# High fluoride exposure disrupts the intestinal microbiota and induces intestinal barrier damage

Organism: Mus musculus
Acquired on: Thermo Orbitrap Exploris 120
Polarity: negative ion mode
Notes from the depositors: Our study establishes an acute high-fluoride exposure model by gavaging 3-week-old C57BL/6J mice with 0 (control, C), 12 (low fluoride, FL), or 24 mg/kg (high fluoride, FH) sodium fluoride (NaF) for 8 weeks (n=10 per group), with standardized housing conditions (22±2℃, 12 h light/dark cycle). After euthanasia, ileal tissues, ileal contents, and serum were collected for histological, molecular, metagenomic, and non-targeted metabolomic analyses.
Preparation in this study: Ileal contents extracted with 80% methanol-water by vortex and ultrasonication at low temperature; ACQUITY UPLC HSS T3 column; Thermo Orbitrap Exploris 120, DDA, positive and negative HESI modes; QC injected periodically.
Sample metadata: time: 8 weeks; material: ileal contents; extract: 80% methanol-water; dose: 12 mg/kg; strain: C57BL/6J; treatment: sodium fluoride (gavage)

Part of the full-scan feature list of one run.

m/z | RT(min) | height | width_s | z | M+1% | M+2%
425.3627 | 6.33 | 8.7e5 | 19 | - | - | -
321.2193 | 6.33 | 5.3e5 | 2 | 1 | 26 | -
430.3319 | 6.33 | 5.3e5 | 4 | 1 | 37 | -
585.1972 | 6.33 | 3.8e5 | 14 | - | - | -
460.2613 | 6.34 | 2.2e6 | 2 | 1 | 35 | 30
458.2724 | 6.34 | 1.6e6 | 2 | 1 | 34 | -
558.1979 | 6.34 | 1.1e6 | 2 | 1 | 37 | -
492.2722 | 6.34 | 6.7e5 | 2 | 1 | 25 | -
543.1847 | 6.34 | 4.4e5 | 2 | 1 | 39 | 46
494.2492 | 6.34 | 4.2e5 | 2 | - | - | -
522.2157 | 6.34 | 3.7e5 | 2 | - | - | -
414.3004 | 6.35 | 2.2e6 | 2 | 1 | 28 | -
605.2944 | 6.35 | 1.0e6 | 4 | 1 | 49 | 51
621.4000 | 6.35 | 9.5e5 | 3 | 1 | 41 | 12
514.2258 | 6.35 | 8.1e5 | 2 | 1 | 43 | -
487.2803 | 6.35 | 7.7e5 | 2 | 1 | 27 | -
585.1265 | 6.35 | 4.9e5 | 2 | 1 | 30 | 93
525.2861 | 6.35 | 4.0e5 | 15 | - | - | -
615.3232 | 6.35 | 7.3e5 | 3 | - | - | -
450.2769 | 6.35 | 5.8e5 | 2 | 1 | 25 | 41
694.1823 | 6.35 | 3.8e5 | 3 | 1 | 52 | 97
715.2484 | 6.36 | 5.6e5 | 5 | 1 | 57 | 40
686.3635 | 6.36 | 5.4e5 | 2 | 1 | 63 | -
687.5198 | 6.36 | 1.6e6 | 4 | 1 | 43 | 12
420.1156 | 6.36 | 1.0e6 | 2 | 1 | 32 | 34
462.0580 | 6.36 | 7.5e5 | 2 | - | - | -
464.0550 | 6.36 | 6.4e5 | 2 | - | - | -
705.3658 | 6.36 | 5.1e5 | 2 | 1 | 39 | 27
597.3126 | 6.36 | 4.5e5 | 21 | - | - | -
447.1466 | 6.36 | 3.3e5 | 2 | - | - | -
449.1470 | 6.37 | 8.2e5 | 3 | 1 | 21 | 34
443.3003 | 6.37 | 8.1e5 | 2 | - | - | -
301.2167 | 6.37 | 7.7e5 | 3 | 1 | 26 | -
399.1471 | 6.37 | 5.0e5 | 2 | - | - | -
551.3066 | 6.37 | 3.9e5 | 5 | 1 | 55 | -
426.2766 | 6.37 | 8.2e5 | 2 | 1 | 26 | 34
390.3004 | 6.38 | 2.8e6 | 2 | 1 | 27 | 4
356.1858 | 6.38 | 1.9e6 | 2 | 1 | 22 | -
490.2257 | 6.38 | 1.3e6 | 2 | 1 | 36 | -
480.2873 | 6.38 | 3.6e5 | 2 | - | - | -
